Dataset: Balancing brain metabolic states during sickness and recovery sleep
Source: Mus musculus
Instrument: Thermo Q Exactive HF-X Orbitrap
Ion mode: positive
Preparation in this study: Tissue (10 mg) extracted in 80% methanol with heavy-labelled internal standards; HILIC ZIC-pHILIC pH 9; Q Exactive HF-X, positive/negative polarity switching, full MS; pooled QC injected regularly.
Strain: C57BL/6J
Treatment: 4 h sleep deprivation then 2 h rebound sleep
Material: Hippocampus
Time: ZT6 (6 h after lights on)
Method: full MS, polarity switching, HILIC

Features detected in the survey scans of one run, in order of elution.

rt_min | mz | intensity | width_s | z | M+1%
4.68 | 154.1223 | 3.0e5 | 19 | - | -
4.68 | 445.1633 | 3.0e5 | 20 | - | -
4.68 | 356.1533 | 2.8e5 | 26 | - | -
4.68 | 283.1436 | 2.8e5 | 18 | - | -
4.70 | 137.0936 | 1.1e6 | 12 | - | -
4.70 | 304.2988 | 5.1e5 | 35 | - | -
4.70 | 442.2246 | 3.4e5 | 18 | - | -
4.70 | 229.2349 | 2.8e5 | 19 | - | -
4.71 | 171.1124 | 5.2e6 | 4 | - | -
4.71 | 255.1430 | 1.8e6 | 20 | 1 | 14
4.71 | 101.0706 | 1.0e6 | 9 | - | -
4.71 | 137.0683 | 7.3e5 | 9 | - | -
4.73 | 85.0758 | 1.2e6 | 6 | - | -
4.73 | 103.0863 | 3.0e5 | 8 | - | -
4.75 | 266.1225 | 4.2e5 | 17 | - | -
4.75 | 257.0838 | 2.7e5 | 28 | - | -
4.77 | 176.1130 | 2.2e6 | 10 | - | -
4.77 | 74.0598 | 1.0e6 | 53 | - | -
4.77 | 258.0803 | 9.9e5 | 29 | - | -
4.79 | 130.0496 | 3.5e6 | 10 | - | -
4.79 | 212.0887 | 3.2e5 | 15 | - | -
4.81 | 245.0761 | 2.7e6 | 11 | 1 | 10
4.81 | 182.1600 | 1.2e6 | 17 | - | -
4.83 | 197.1128 | 4.0e6 | 8 | 1 | 7
4.83 | 85.0758 | 8.6e5 | 5 | - | -
4.83 | 267.0579 | 6.8e5 | 12 | - | -
4.83 | 205.0985 | 2.9e5 | 6 | - | -
4.85 | 129.1043 | 1.3e6 | 11 | - | -
4.85 | 212.1005 | 3.2e5 | 30 | - | -
4.86 | 176.1131 | 3.3e6 | 6 | - | -
4.86 | 130.0860 | 1.8e6 | 11 | 1 | 5
4.88 | 118.0859 | 2.8e6 | 18 | - | -
4.88 | 194.0841 | 2.5e6 | 18 | - | -
4.88 | 229.1540 | 5.7e5 | 33 | - | -
4.88 | 541.1458 | 3.7e5 | 37 | - | -
4.92 | 121.0684 | 2.8e5 | 9 | - | -
4.94 | 120.0805 | 2.3e6 | 11 | 1 | 17
4.94 | 73.0758 | 6.4e5 | 5 | - | -
4.96 | 330.0586 | 5.5e6 | 41 | - | -
5.00 | 122.0687 | 1.1e6 | 15 | - | -
5.02 | 102.0659 | 5.7e6 | 14 | 1 | 3
5.03 | 175.1096 | 1.3e6 | 6 | - | -
5.03 | 121.0615 | 3.7e5 | 17 | - | -
5.05 | 171.1123 | 4.5e6 | 14 | - | -
5.05 | 240.1084 | 2.2e6 | 21 | - | -
5.05 | 273.0833 | 8.5e5 | 14 | 1 | 12
5.07 | 135.1012 | 3.0e6 | 29 | - | -
5.07 | 101.0707 | 1.6e6 | 23 | - | -
5.07 | 112.0866 | 1.3e6 | 7 | - | -
5.07 | 110.0710 | 1.1e6 | 7 | - | -
5.07 | 122.0709 | 7.6e5 | 7 | - | -
5.07 | 97.0758 | 6.8e5 | 8 | - | -
5.07 | 159.0273 | 5.9e5 | 14 | - | -
5.07 | 149.0818 | 3.2e5 | 12 | - | -
5.09 | 175.0013 | 3.2e5 | 15 | - | -
5.11 | 197.0776 | 5.7e5 | 16 | - | -
5.11 | 121.0746 | 4.3e5 | 11 | - | -
5.13 | 85.0758 | 4.0e6 | 5 | - | -
5.13 | 103.0863 | 1.8e6 | 9 | - | -
5.13 | 99.0550 | 1.1e6 | 7 | - | -
5.13 | 139.0975 | 4.1e5 | 14 | - | -
5.17 | 104.0703 | 6.1e6 | 6 | - | -
5.17 | 312.1509 | 4.4e6 | 14 | 1 | 5
5.17 | 302.1238 | 3.2e6 | 15 | 1 | 13
5.17 | 176.1076 | 3.6e5 | 20 | - | -
5.17 | 370.3666 | 2.9e5 | 32 | - | -
5.19 | 114.0660 | 3.1e6 | 15 | - | -
5.19 | 103.0540 | 2.2e6 | 11 | 1 | 10
5.19 | 138.0425 | 1.0e6 | 19 | - | -
5.19 | 144.0805 | 4.3e5 | 17 | - | -
5.20 | 175.1160 | 6.8e5 | 17 | - | -
5.20 | 331.0619 | 5.9e5 | 42 | - | -
5.20 | 131.0489 | 5.1e5 | 16 | - | -
5.20 | 414.2437 | 2.9e5 | 18 | - | -
5.22 | 128.1011 | 2.3e6 | 17 | - | -
5.22 | 149.0594 | 6.1e5 | 27 | - | -
5.24 | 167.0893 | 5.4e6 | 12 | 1 | 5
5.24 | 111.0808 | 3.4e6 | 15 | - | -
5.24 | 176.1167 | 6.7e5 | 17 | - | -
5.24 | 118.0648 | 6.6e5 | 20 | - | -
5.24 | 176.0941 | 5.9e5 | 15 | - | -
5.24 | 107.0489 | 4.5e5 | 18 | - | -
5.26 | 176.1176 | 6.9e5 | 17 | - | -
5.26 | 140.0790 | 6.7e5 | 17 | - | -
5.26 | 176.1327 | 6.2e5 | 16 | - | -
5.26 | 114.0724 | 5.6e5 | 16 | - | -
5.26 | 137.0487 | 4.5e5 | 7 | - | -
5.26 | 166.0902 | 4.1e5 | 12 | - | -
5.26 | 178.1173 | 3.9e5 | 14 | - | -
5.26 | 166.1040 | 3.8e5 | 18 | - | -
5.26 | 166.0699 | 3.2e5 | 9 | - | -
5.26 | 129.1162 | 2.8e5 | 16 | - | -
5.28 | 167.0892 | 5.2e6 | 16 | - | -
5.28 | 176.1093 | 5.4e5 | 9 | - | -
5.28 | 129.1095 | 5.1e5 | 5 | - | -
5.28 | 158.0896 | 4.6e5 | 19 | - | -
5.28 | 274.0911 | 3.7e5 | 23 | - | -
5.30 | 152.1073 | 4.9e5 | 17 | - | -
5.30 | 176.0927 | 3.7e5 | 7 | - | -
5.30 | 166.0822 | 3.2e5 | 10 | - | -
5.32 | 98.0710 | 2.4e6 | 5 | - | -
5.32 | 140.0815 | 1.3e6 | 5 | - | -
5.32 | 84.0554 | 1.1e6 | 5 | - | -
5.32 | 112.0866 | 1.0e6 | 5 | - | -
5.32 | 113.0707 | 7.2e5 | 25 | - | -
5.32 | 123.0662 | 6.8e5 | 5 | - | -
5.32 | 110.0710 | 6.1e5 | 5 | - | -
5.32 | 122.0710 | 5.7e5 | 5 | - | -
5.32 | 154.0971 | 4.8e5 | 5 | - | -
5.32 | 136.0866 | 4.7e5 | 5 | - | -
5.32 | 126.0659 | 3.8e5 | 7 | - | -
5.32 | 125.0819 | 3.6e5 | 20 | - | -
5.32 | 176.1189 | 3.2e5 | 16 | - | -
5.34 | 198.0868 | 3.3e5 | 38 | - | -
5.35 | 204.1225 | 5.9e6 | 8 | - | -
5.35 | 194.0841 | 5.5e6 | 20 | - | -
5.35 | 239.1383 | 4.3e6 | 15 | - | -
5.35 | 152.1279 | 2.2e6 | 876 | - | -
5.35 | 212.0884 | 4.6e5 | 17 | - | -
5.35 | 301.1384 | 2.7e5 | 19 | - | -
5.39 | 129.1100 | 6.2e5 | 87 | - | -
5.39 | 89.0788 | 4.9e5 | 26 | - | -
5.39 | 714.4664 | 4.2e5 | 93 | - | -
5.39 | 76.0755 | 3.0e5 | 18 | - | -
5.41 | 219.0970 | 5.1e6 | 20 | - | -
5.41 | 144.1016 | 1.2e6 | 21 | - | -
5.41 | 254.1227 | 2.8e5 | 32 | - | -
5.43 | 114.0660 | 2.9e6 | 15 | - | -
5.45 | 125.0707 | 5.1e6 | 69 | - | -
5.45 | 239.1383 | 5.0e6 | 116 | 1 | 12
5.45 | 85.0758 | 1.0e6 | 5 | - | -
5.45 | 110.0710 | 7.1e5 | 6 | - | -
5.45 | 126.1023 | 4.8e5 | 3 | - | -
5.45 | 103.0864 | 3.0e5 | 5 | - | -
5.47 | 130.0496 | 5.5e6 | 29 | - | -
5.47 | 118.0859 | 4.7e6 | 7 | - | -
5.47 | 268.1032 | 2.8e6 | 10 | - | -
5.47 | 98.0711 | 2.4e6 | 8 | - | -
5.47 | 112.0867 | 1.1e6 | 7 | - | -
5.47 | 140.0815 | 1.0e6 | 9 | - | -
5.47 | 123.0662 | 7.1e5 | 9 | - | -
5.47 | 122.0710 | 5.8e5 | 8 | - | -
5.47 | 179.0924 | 5.7e5 | 8 | - | -
5.47 | 137.0819 | 4.6e5 | 8 | - | -
5.47 | 97.0758 | 4.5e5 | 12 | - | -
5.47 | 220.1003 | 4.2e5 | 28 | - | -
5.47 | 184.0601 | 4.2e5 | 31 | - | -
5.47 | 165.0768 | 3.6e5 | 8 | - | -
5.47 | 152.0815 | 3.5e5 | 14 | - | -
5.47 | 193.1080 | 3.2e5 | 15 | - | -
5.47 | 156.0765 | 3.0e5 | 9 | - | -
5.47 | 298.0959 | 3.0e5 | 77 | - | -
5.47 | 151.0977 | 2.9e5 | 7 | - | -
5.49 | 101.0707 | 2.3e6 | 19 | - | -
5.49 | 219.0858 | 1.1e6 | 32 | - | -
5.49 | 73.0758 | 1.0e6 | 5 | - | -
5.49 | 84.0554 | 8.7e5 | 9 | - | -
5.49 | 126.0659 | 4.7e5 | 11 | - | -
5.49 | 117.0656 | 4.2e5 | 6 | - | -
5.49 | 141.0768 | 3.2e5 | 7 | - | -
5.49 | 170.0921 | 3.1e5 | 7 | - | -
5.49 | 142.0608 | 2.7e5 | 6 | - | -
5.49 | 155.0924 | 2.7e5 | 10 | - | -
5.51 | 193.1331 | 5.8e5 | 132 | - | -
5.51 | 344.3511 | 3.3e5 | 24 | 1 | 26
5.52 | 292.1493 | 3.4e5 | 29 | - | -
5.52 | 322.1598 | 3.3e5 | 24 | - | -
5.56 | 545.4588 | 3.6e5 | 90 | - | -
5.60 | 171.1124 | 6.2e6 | 31 | - | -
5.60 | 205.1259 | 3.0e6 | 9 | - | -
5.60 | 237.0961 | 6.5e5 | 29 | - | -
5.64 | 212.0689 | 4.9e5 | 33 | - | -
5.64 | 280.1381 | 4.5e5 | 11 | - | -
5.66 | 228.0972 | 5.7e5 | 16 | - | -
5.68 | 112.0502 | 2.7e6 | 15 | 1 | 4
5.68 | 134.0444 | 3.2e5 | 113 | - | -
5.73 | 241.1539 | 2.7e6 | 98 | - | -
5.73 | 204.1151 | 5.9e5 | 31 | - | -
5.73 | 313.1747 | 4.5e5 | 115 | - | -
5.75 | 184.0634 | 3.4e5 | 20 | - | -
5.77 | 148.0601 | 1.4e6 | 40 | 1 | 6
5.77 | 190.0899 | 6.8e5 | 34 | - | -
5.79 | 172.0964 | 4.2e5 | 200 | - | -
5.81 | 172.0600 | 6.6e5 | 36 | - | -
5.83 | 262.1641 | 3.4e6 | 17 | 1 | 15
5.83 | 86.0962 | 3.3e6 | 6 | - | -
5.85 | 98.0710 | 3.3e6 | 10 | - | -
5.85 | 135.1012 | 3.3e6 | 64 | - | -
5.85 | 112.0866 | 1.9e6 | 10 | - | -
5.85 | 85.0758 | 1.9e6 | 6 | - | -
5.85 | 85.0282 | 1.8e6 | 8 | - | -
5.85 | 97.0758 | 9.8e5 | 11 | - | -
5.85 | 111.0914 | 7.7e5 | 7 | - | -
5.85 | 163.0975 | 4.6e5 | 10 | - | -
5.85 | 109.0758 | 4.1e5 | 5 | - | -
5.85 | 212.0858 | 3.1e5 | 31 | - | -
5.85 | 131.0529 | 3.0e5 | 41 | - | -
5.85 | 400.2429 | 2.7e5 | 59 | - | -
5.88 | 92.1100 | 5.8e6 | 6 | - | -
5.90 | 103.0864 | 2.4e6 | 6 | - | -
5.90 | 83.0602 | 2.3e6 | 41 | - | -
5.90 | 119.0820 | 8.4e5 | 5 | - | -
5.90 | 204.1135 | 5.5e5 | 10 | - | -
5.90 | 128.0815 | 4.8e5 | 6 | - | -
5.90 | 87.0551 | 4.0e5 | 8 | - | -
5.92 | 322.1056 | 2.9e6 | 19 | 1 | 11
5.94 | 268.1030 | 6.1e6 | 5 | 1 | 9
5.94 | 133.1049 | 4.9e6 | 8 | 1 | 8
5.94 | 202.1796 | 3.8e6 | 5 | - | -
5.94 | 123.0549 | 1.6e6 | 5 | - | -
5.94 | 140.0814 | 1.5e6 | 5 | - | -
5.94 | 126.0658 | 1.3e6 | 6 | - | -
5.94 | 137.0818 | 1.3e6 | 7 | - | -
5.94 | 110.0710 | 1.2e6 | 9 | - | -
5.94 | 123.0662 | 1.1e6 | 6 | - | -
5.94 | 122.0710 | 9.3e5 | 10 | - | -
5.94 | 136.0866 | 9.1e5 | 7 | - | -
5.94 | 138.0659 | 7.7e5 | 6 | - | -
5.94 | 165.0767 | 7.5e5 | 5 | - | -
5.94 | 151.0976 | 7.1e5 | 10 | - | -
5.94 | 155.0923 | 7.0e5 | 8 | - | -
5.94 | 152.0814 | 6.6e5 | 6 | - | -
5.94 | 149.0818 | 6.5e5 | 11 | - | -
5.94 | 156.0763 | 6.4e5 | 5 | - | -
5.94 | 95.0601 | 6.1e5 | 21 | - | -
5.94 | 170.0919 | 5.8e5 | 9 | - | -
5.94 | 193.1079 | 5.8e5 | 7 | - | -
5.94 | 181.1078 | 5.7e5 | 6 | - | -
5.94 | 154.0971 | 5.4e5 | 6 | - | -
5.94 | 175.0973 | 5.3e5 | 21 | - | -
5.94 | 100.0502 | 4.8e5 | 9 | - | -
5.94 | 117.0656 | 4.7e5 | 6 | - | -
5.94 | 153.0767 | 4.6e5 | 6 | - | -
5.94 | 167.0924 | 4.3e5 | 6 | - | -
5.94 | 209.1028 | 4.2e5 | 7 | - | -
5.94 | 101.0343 | 4.1e5 | 10 | - | -
5.94 | 220.1180 | 3.6e5 | 16 | - | -
5.94 | 150.0658 | 3.3e5 | 5 | - | -
5.96 | 204.1154 | 1.8e6 | 9 | - | -
5.96 | 212.0883 | 8.1e5 | 18 | - | -
5.96 | 132.0984 | 6.2e5 | 7 | - | -
5.96 | 139.1155 | 4.8e5 | 10 | - | -
5.98 | 204.1469 | 1.9e6 | 12 | - | -
5.98 | 118.0962 | 7.3e5 | 9 | - | -
5.98 | 204.1395 | 5.5e5 | 12 | - | -
5.98 | 210.0789 | 3.8e5 | 17 | - | -
5.98 | 715.4693 | 2.9e5 | 8 | - | -
6.00 | 119.0893 | 4.7e6 | 16 | 1 | 7
6.00 | 138.1154 | 2.5e6 | 14 | - | -
6.00 | 204.1281 | 2.3e6 | 17 | - | -
6.00 | 144.1015 | 1.1e6 | 16 | - | -
6.00 | 118.0753 | 8.2e5 | 16 | - | -
6.00 | 343.1885 | 4.7e5 | 16 | - | -
6.00 | 201.0865 | 4.6e5 | 32 | - | -
6.00 | 489.3964 | 3.4e5 | 36 | - | -
6.00 | 339.3439 | 3.3e5 | 68 | - | -
6.00 | 647.4566 | 3.3e5 | 97 | - | -
6.00 | 180.1451 | 3.2e5 | 8 | - | -
6.00 | 630.4916 | 3.1e5 | 20 | - | -
6.00 | 204.1095 | 2.9e5 | 14 | - | -
6.00 | 97.0646 | 2.7e5 | 69 | - | -
6.01 | 85.0282 | 4.5e6 | 10 | 1 | 4
6.01 | 370.2323 | 4.2e5 | 17 | - | -
6.01 | 173.1280 | 3.7e5 | 12 | - | -
6.01 | 242.1572 | 3.4e5 | 80 | - | -
6.01 | 163.0749 | 3.4e5 | 121 | - | -
6.03 | 145.0492 | 1.6e6 | 16 | - | -
6.03 | 205.1201 | 1.2e6 | 16 | - | -
6.03 | 83.0601 | 1.1e6 | 11 | - | -
6.03 | 87.0996 | 6.2e5 | 12 | - | -
6.03 | 139.1316 | 5.5e5 | 15 | - | -
6.03 | 158.0808 | 3.7e5 | 53 | - | -
6.03 | 204.9731 | 3.0e5 | 10 | - | -
6.05 | 276.1949 | 5.8e5 | 199 | - | -
6.07 | 204.1180 | 2.2e6 | 11 | - | -
6.07 | 204.0978 | 1.9e6 | 14 | - | -
6.07 | 204.1298 | 1.3e6 | 14 | - | -
6.07 | 204.1330 | 4.8e5 | 12 | - | -
6.07 | 119.0852 | 3.2e5 | 10 | - | -
6.07 | 332.1457 | 3.2e5 | 12 | - | -
6.07 | 204.1379 | 3.1e5 | 16 | - | -
6.07 | 149.0819 | 2.7e5 | 10 | - | -
6.09 | 84.0442 | 1.3e6 | 57 | - | -
6.09 | 116.0703 | 1.1e6 | 18 | - | -
6.09 | 140.0815 | 9.8e5 | 7 | - | -
6.09 | 383.3142 | 2.8e5 | 88 | - | -
6.11 | 118.0970 | 3.3e5 | 11 | - | -
6.11 | 223.0336 | 2.9e5 | 12 | - | -
6.13 | 130.0496 | 2.9e6 | 6 | - | -
6.13 | 157.0604 | 2.8e6 | 30 | - | -
6.13 | 112.0866 | 1.2e6 | 7 | - | -
6.13 | 212.0888 | 8.7e5 | 23 | - | -
6.13 | 110.0710 | 6.2e5 | 7 | - | -
6.13 | 111.0550 | 4.4e5 | 32 | - | -
6.13 | 256.1647 | 2.9e5 | 70 | - | -
6.15 | 268.1031 | 4.6e6 | 6 | - | -
6.15 | 114.0659 | 3.7e6 | 35 | - | -
6.15 | 98.0710 | 2.6e6 | 7 | - | -
6.15 | 202.1797 | 1.9e6 | 8 | - | -
6.15 | 73.0758 | 1.3e6 | 10 | - | -
6.15 | 137.0805 | 8.8e5 | 7 | - | -
6.15 | 102.0660 | 7.9e5 | 5 | - | -
6.15 | 156.0764 | 5.5e5 | 7 | - | -
6.15 | 89.0707 | 4.1e5 | 7 | - | -
6.15 | 139.1116 | 4.0e5 | 15 | - | -
6.17 | 144.1379 | 3.5e5 | 18 | - | -
6.18 | 137.0579 | 7.4e5 | 6 | - | -
6.20 | 83.0601 | 1.3e6 | 59 | - | -
6.20 | 130.0860 | 1.0e6 | 23 | - | -
6.20 | 186.1120 | 3.7e5 | 15 | - | -
6.20 | 137.0401 | 2.9e5 | 17 | - | -
6.22 | 137.0319 | 7.7e5 | 7 | - | -
6.24 | 268.1032 | 1.7e6 | 5 | - | -
6.24 | 98.0710 | 1.3e6 | 5 | - | -
6.24 | 112.0866 | 7.0e5 | 5 | - | -
6.24 | 377.2495 | 3.0e5 | 18 | - | -
6.26 | 270.0845 | 5.6e5 | 14 | - | -
6.26 | 132.1146 | 2.8e5 | 15 | - | -
6.28 | 537.1670 | 3.7e6 | 11 | 1 | 20
6.28 | 135.1013 | 3.2e6 | 6 | 1 | 8
6.28 | 291.0689 | 1.8e6 | 15 | 1 | 12
6.28 | 212.0689 | 8.7e5 | 34 | - | -
6.28 | 480.1742 | 5.7e5 | 11 | - | -
6.28 | 67.2706 | 4.8e5 | 14 | - | -
6.28 | 139.1215 | 4.7e5 | 7 | - | -
6.30 | 138.0425 | 2.6e6 | 14 | 1 | 6
6.30 | 144.9818 | 1.1e6 | 86 | - | -
6.30 | 559.1489 | 7.2e5 | 11 | 1 | 24
6.30 | 67.2712 | 4.0e5 | 14 | - | -
6.32 | 372.1501 | 3.0e6 | 17 | 1 | 15
6.32 | 407.1984 | 2.4e6 | 12 | 1 | 13
6.32 | 400.1813 | 1.7e6 | 14 | 1 | 21
6.32 | 307.0428 | 9.1e5 | 16 | 1 | 17
6.32 | 110.0346 | 5.3e5 | 14 | - | -
6.32 | 350.2057 | 4.0e5 | 11 | - | -
6.32 | 69.0697 | 3.3e5 | 16 | - | -
6.32 | 213.1227 | 3.2e5 | 43 | - | -
6.32 | 502.1560 | 2.9e5 | 11 | - | -
6.33 | 137.0587 | 1.4e6 | 5 | - | -
6.33 | 137.0333 | 1.0e6 | 8 | - | -
6.33 | 212.0887 | 9.6e5 | 19 | - | -
6.33 | 146.9800 | 5.0e5 | 87 | - | -
6.33 | 91.1067 | 4.6e5 | 14 | - | -
6.33 | 269.0786 | 3.8e5 | 8 | - | -
6.33 | 132.0898 | 3.0e5 | 11 | - | -
6.33 | 212.1039 | 2.9e5 | 15 | - | -
6.35 | 119.0349 | 4.0e5 | 12 | - | -
6.35 | 239.1053 | 3.0e5 | 96 | - | -
6.37 | 268.1032 | 1.4e6 | 7 | - | -
6.37 | 98.0711 | 1.1e6 | 8 | - | -
6.37 | 139.1219 | 4.4e5 | 10 | - | -
6.37 | 126.0659 | 2.9e5 | 11 | - | -
6.37 | 439.1921 | 2.8e5 | 14 | - | -
6.39 | 137.0581 | 9.9e5 | 5 | - | -
6.39 | 199.0629 | 3.5e5 | 11 | - | -
6.41 | 688.1542 | 2.7e5 | 7 | - | -
6.43 | 210.1331 | 2.5e6 | 148 | - | -
6.43 | 418.1377 | 3.1e5 | 12 | - | -
6.45 | 214.0902 | 5.6e6 | 58 | - | -
6.45 | 424.1514 | 4.9e5 | 11 | - | -
6.47 | 158.0676 | 3.3e6 | 6 | - | -
6.48 | 201.0518 | 1.8e6 | 35 | 1 | 7
6.50 | 156.0556 | 8.1e5 | 14 | - | -
6.50 | 150.0428 | 5.0e5 | 12 | - | -
6.50 | 173.0917 | 4.8e5 | 34 | - | -
6.50 | 119.0159 | 3.2e5 | 12 | - | -
6.52 | 155.0685 | 4.1e6 | 15 | - | -
6.52 | 104.0526 | 2.3e6 | 9 | - | -
6.52 | 212.1194 | 8.7e5 | 39 | - | -
6.52 | 392.1472 | 8.6e5 | 7 | - | -
6.52 | 102.0548 | 6.6e5 | 15 | - | -
6.54 | 114.0659 | 2.9e6 | 27 | - | -
6.54 | 107.0652 | 9.1e5 | 14 | - | -
6.54 | 222.1248 | 6.1e5 | 19 | - | -
6.54 | 151.0575 | 5.0e5 | 12 | - | -
6.54 | 367.1588 | 3.9e5 | 14 | - | -
6.54 | 352.1226 | 3.8e5 | 34 | - | -
6.54 | 194.0478 | 3.3e5 | 26 | - | -
6.54 | 91.0395 | 3.2e5 | 12 | - | -
6.54 | 356.1160 | 3.0e5 | 11 | - | -
6.56 | 109.0631 | 4.1e6 | 10 | - | -
6.56 | 155.0748 | 1.4e6 | 15 | - | -
6.56 | 212.1178 | 6.1e5 | 18 | - | -
6.56 | 157.0712 | 5.9e5 | 16 | - | -
6.58 | 224.1123 | 3.7e6 | 6 | - | -
6.58 | 190.1069 | 3.6e6 | 55 | - | -
6.58 | 124.0965 | 1.9e6 | 236 | - | -
6.58 | 156.0871 | 7.4e5 | 12 | - | -
6.58 | 156.0679 | 5.9e5 | 15 | - | -
6.58 | 156.0668 | 3.7e5 | 12 | - | -
6.60 | 212.0893 | 1.4e6 | 14 | - | -
6.60 | 156.0688 | 8.7e5 | 9 | - | -
6.62 | 127.1227 | 4.9e5 | 15 | - | -
6.62 | 180.1590 | 4.1e5 | 333 | - | -
6.65 | 224.1123 | 4.7e6 | 9 | 1 | 8
6.65 | 190.1069 | 4.7e6 | 16 | 1 | 7
6.67 | 122.0809 | 2.3e6 | 119 | 1 | 6
6.67 | 206.1018 | 1.1e6 | 11 | 1 | 8
6.69 | 135.1012 | 3.5e6 | 68 | - | -
6.69 | 234.0764 | 2.1e6 | 37 | 1 | 8
